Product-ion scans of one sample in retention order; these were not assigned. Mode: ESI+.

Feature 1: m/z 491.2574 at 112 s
70.0689; 8 | 120.0802; 10 | 126.0613; 7 | 147.0775; 9 | 149.0865; 7 | 153.0710; 11 | 164.0356; 8 | 171.0803; 17 | 182.0466; 41 | 183.1540; 13 | 185.0988; 9 | 199.0725; 9 | 203.1095; 7 | 213.0893; 7 | 217.1347; 26 | 221.0677; 11 | 229.1602; 100 | 230.1404; 7 | 244.1375; 27 | 245.1227; 7 | 246.1404; 10 | 271.1571; 7 | 297.0327; 9 | 341.1845; 23 | 342.1871; 14 | 410.2113; 8 | 427.2420; 9 | 450.1885; 10

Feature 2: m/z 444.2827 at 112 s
70.0689; 21 | 129.0737; 9 | 130.0568; 9 | 134.0450; 12 | 137.0356; 9 | 143.0852; 11 | 145.0515; 9 | 146.0666; 11 | 147.0794; 44 | 173.1299; 38 | 187.0901; 17 | 195.1083; 13 | 205.1348; 8 | 213.1201; 14 | 214.0954; 9 | 215.1391; 10 | 226.0892; 9 | 227.1052; 31 | 230.1222; 12 | 231.1033; 37 | 244.1353; 100 | 245.1307; 17 | 246.1703; 9 | 261.1328; 12 | 280.0458; 8 | 284.1248; 9 | 349.1099; 10 | 388.1997; 9

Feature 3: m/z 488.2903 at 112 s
70.0689; 12 | 114.0621; 11 | 121.0917; 31 | 136.0747; 12 | 147.0802; 31 | 151.0464; 12 | 171.0732; 19 | 181.1053; 10 | 189.1446; 11 | 190.1277; 9 | 212.1001; 13 | 217.1374; 43 | 218.1316; 10 | 221.0624; 12 | 227.1082; 10 | 228.1795; 13 | 229.1567; 100 | 240.1173; 20 | 244.1309; 44 | 245.1304; 42 | 246.0504; 14 | 250.1266; 11 | 263.0702; 10 | 300.1720; 10 | 303.1501; 12 | 341.1847; 40 | 360.1225; 11 | 437.2316; 10

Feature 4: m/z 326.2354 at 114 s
70.0693; 10 | 86.1027; 6 | 116.0793; 7 | 139.0503; 7 | 144.0477; 5 | 146.0359; 6 | 147.1086; 5 | 170.1199; 6 | 172.0456; 5 | 178.0645; 5 | 179.0441; 6 | 181.0996; 8 | 182.0675; 5 | 183.1513; 12 | 186.8549; 4 | 207.1026; 4 | 213.1256; 100 | 214.1516; 5 | 229.1567; 5 | 230.1579; 4 | 253.1262; 7 | 282.2050; 7 | 317.1028; 4 | 318.0911; 4

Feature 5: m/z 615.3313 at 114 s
127.0828; 4 | 129.1065; 7 | 150.0609; 10 | 181.1051; 10 | 187.1077; 3 | 199.1091; 4 | 205.0999; 3 | 209.0950; 5 | 222.1218; 8 | 227.1026; 3 | 240.1327; 5 | 242.1566; 4 | 247.1157; 100 | 248.1158; 14 | 249.1131; 5 | 279.0869; 3 | 286.1425; 6 | 299.1240; 3 | 351.1687; 10 | 369.1798; 22 | 370.1816; 7 | 376.1561; 3 | 383.6545; 4 | 387.6728; 3 | 420.2331; 5 | 438.2414; 7 | 466.2377; 5 | 485.1834; 4

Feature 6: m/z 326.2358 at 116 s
70.0700; 16 | 84.0476; 4 | 86.0977; 12 | 116.0748; 8 | 120.0543; 4 | 146.0279; 7 | 150.0451; 5 | 172.0510; 9 | 175.1248; 8 | 180.0600; 6 | 183.1502; 17 | 184.1544; 5 | 192.0306; 5 | 203.0854; 5 | 207.0928; 6 | 209.0882; 5 | 213.1251; 100 | 214.1275; 13 | 215.1374; 5 | 223.0282; 5 | 226.1232; 4 | 229.1579; 5 | 240.1334; 4 | 261.1633; 4 | 264.1489; 5 | 277.1620; 5 | 297.1092; 5 | 310.1371; 5

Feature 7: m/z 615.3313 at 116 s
86.0994; 5 | 129.1024; 7 | 150.0625; 13 | 181.0964; 13 | 195.1117; 10 | 209.0974; 13 | 213.1262; 5 | 215.1409; 7 | 217.1370; 5 | 222.1266; 7 | 240.1368; 8 | 247.1155; 100 | 248.1134; 15 | 249.1090; 6 | 258.1183; 18 | 279.1394; 6 | 286.1484; 6 | 319.1371; 6 | 340.1478; 6 | 340.7043; 5 | 349.1808; 5 | 351.1646; 9 | 352.1682; 7 | 369.1807; 17 | 376.1740; 5 | 386.1797; 10 | 389.1919; 5 | 497.0763; 6

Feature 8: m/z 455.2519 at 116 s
72.0837; 10 | 84.0476; 6 | 86.0994; 5 | 129.1097; 7 | 136.0745; 6 | 168.0860; 6 | 169.1352; 13 | 176.1046; 6 | 181.1050; 8 | 182.0412; 5 | 197.1296; 9 | 211.1487; 5 | 213.0881; 17 | 213.1913; 5 | 215.1444; 100 | 216.1402; 10 | 217.1464; 5 | 223.0758; 6 | 225.1274; 7 | 226.1520; 5 | 229.1513; 7 | 241.0815; 7 | 274.2620; 7 | 286.0940; 5 | 292.1368; 7 | 322.1504; 5 | 358.1714; 8 | 391.1561; 5

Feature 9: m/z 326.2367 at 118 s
70.0683; 23 | 72.0837; 4 | 86.0992; 15 | 98.0690; 3 | 101.0325; 4 | 116.0768; 20 | 119.0785; 3 | 120.0822; 3 | 130.0528; 4 | 141.1187; 4 | 146.0321; 3 | 148.0218; 3 | 167.1533; 3 | 172.0175; 5 | 172.1075; 3 | 180.0427; 4 | 182.1013; 4 | 183.1492; 7 | 184.1578; 7 | 185.1628; 10 | 190.0306; 9 | 213.1253; 100 | 214.1272; 7 | 215.1467; 7 | 229.1535; 16 | 245.1607; 4 | 255.1411; 3 | 320.1739; 4

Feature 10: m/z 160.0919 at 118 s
77.0399; 39 | 91.0599; 27 | 95.0563; 35 | 103.0607; 30 | 105.0744; 100 | 115.0616; 49 | 117.0578; 95 | 118.0623; 46 | 130.0674; 27 | 132.0815; 78 | 142.0694; 28 | 143.0239; 49 | 145.0511; 91 | 158.0907; 34

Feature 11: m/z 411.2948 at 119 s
70.0714; 7 | 72.0891; 8 | 116.0720; 9 | 153.1055; 9 | 160.0846; 8 | 169.1287; 7 | 171.1613; 13 | 172.0676; 5 | 175.0993; 8 | 197.1252; 5 | 203.1073; 6 | 211.0651; 7 | 213.1282; 100 | 215.1408; 7 | 225.1081; 11 | 228.0634; 7 | 236.0743; 5 | 248.0837; 10 | 251.1048; 5 | 269.0612; 7 | 277.1725; 9 | 297.1529; 6 | 300.1933; 7 | 312.2621; 9 | 314.2025; 5 | 328.1847; 5 | 346.1371; 7 | 409.1851; 6

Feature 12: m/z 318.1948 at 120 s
70.0688; 6 | 84.0821; 22 | 102.0869; 7 | 120.0824; 8 | 121.0833; 6 | 125.0727; 11 | 130.0767; 10 | 147.1168; 14 | 154.0892; 5 | 168.0035; 6 | 181.0998; 16 | 185.0986; 6 | 187.1248; 5 | 203.1178; 11 | 211.1396; 6 | 223.1617; 10 | 227.1207; 39 | 239.1402; 5 | 244.1717; 36 | 245.1611; 6 | 253.0836; 7 | 255.1089; 12 | 256.1097; 6 | 282.1617; 11 | 284.0601; 7 | 300.1725; 100 | 301.1746; 12 | 316.1376; 7

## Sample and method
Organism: Pseudomonas aeruginosa
Mass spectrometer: microTOF LC
Study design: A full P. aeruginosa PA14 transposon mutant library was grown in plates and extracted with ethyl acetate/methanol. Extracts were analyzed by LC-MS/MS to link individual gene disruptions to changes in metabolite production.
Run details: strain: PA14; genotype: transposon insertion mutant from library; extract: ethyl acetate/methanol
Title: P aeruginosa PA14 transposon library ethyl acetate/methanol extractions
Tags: proteomics
